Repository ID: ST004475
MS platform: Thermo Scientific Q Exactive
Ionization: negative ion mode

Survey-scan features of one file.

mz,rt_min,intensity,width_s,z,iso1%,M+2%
138.067,15.47,5.4e4,5,-,-,-
125.072,15.47,4.7e4,5,-,-,-
107.036,15.47,4.1e4,2,-,-,-
137.072,15.47,3.8e4,5,-,-,-
133.998,15.47,3.7e4,4,-,-,-
111.057,15.47,3.6e4,5,-,-,-
181.062,15.47,3.5e4,12,-,-,-
203.023,15.48,4.5e4,21,-,-,-
234.976,15.49,1.3e5,32,-,-,-
141.070,15.50,1.6e5,4,-,-,-
131.083,15.50,4.3e4,15,-,-,-
202.026,15.50,3.7e4,25,-,-,-
174.992,15.53,2.0e5,23,-,-,-
217.836,15.53,7.7e4,15,-,-,-
505.988,15.53,3.7e4,18,-,-,-
96.960,15.54,3.7e5,11,-,-,-
298.932,15.54,6.8e4,30,-,-,-
132.982,15.54,4.3e4,15,-,-,-
158.939,15.55,1.9e5,12,-,-,-
215.838,15.55,1.9e5,15,-,-,-
97.001,15.55,1.7e5,4,-,-,-
99.926,15.55,1.5e5,7,-,-,-
143.916,15.55,1.1e5,6,-,-,-
98.972,15.55,9.3e4,7,-,-,-
177.040,15.55,7.4e4,21,-,-,-
195.906,15.55,5.7e4,5,-,-,-
238.910,15.55,4.4e4,10,-,-,-
456.846,15.55,4.3e4,8,-,-,-
134.895,15.56,1.9e5,5,-,-,-
96.976,15.56,1.5e5,12,-,-,-
117.929,15.56,1.0e5,6,-,-,-
136.892,15.56,6.4e4,5,-,-,-
236.953,15.56,5.2e4,7,-,-,-
216.928,15.57,3.6e5,13,-,-,-
314.905,15.57,1.7e5,10,-,-,-
163.025,15.57,9.7e4,9,-,-,-
133.051,15.57,8.7e4,30,-,-,-
114.934,15.57,4.8e4,7,-,-,-
205.035,15.57,4.5e4,9,-,-,-
111.009,15.58,3.8e5,9,1,5,-
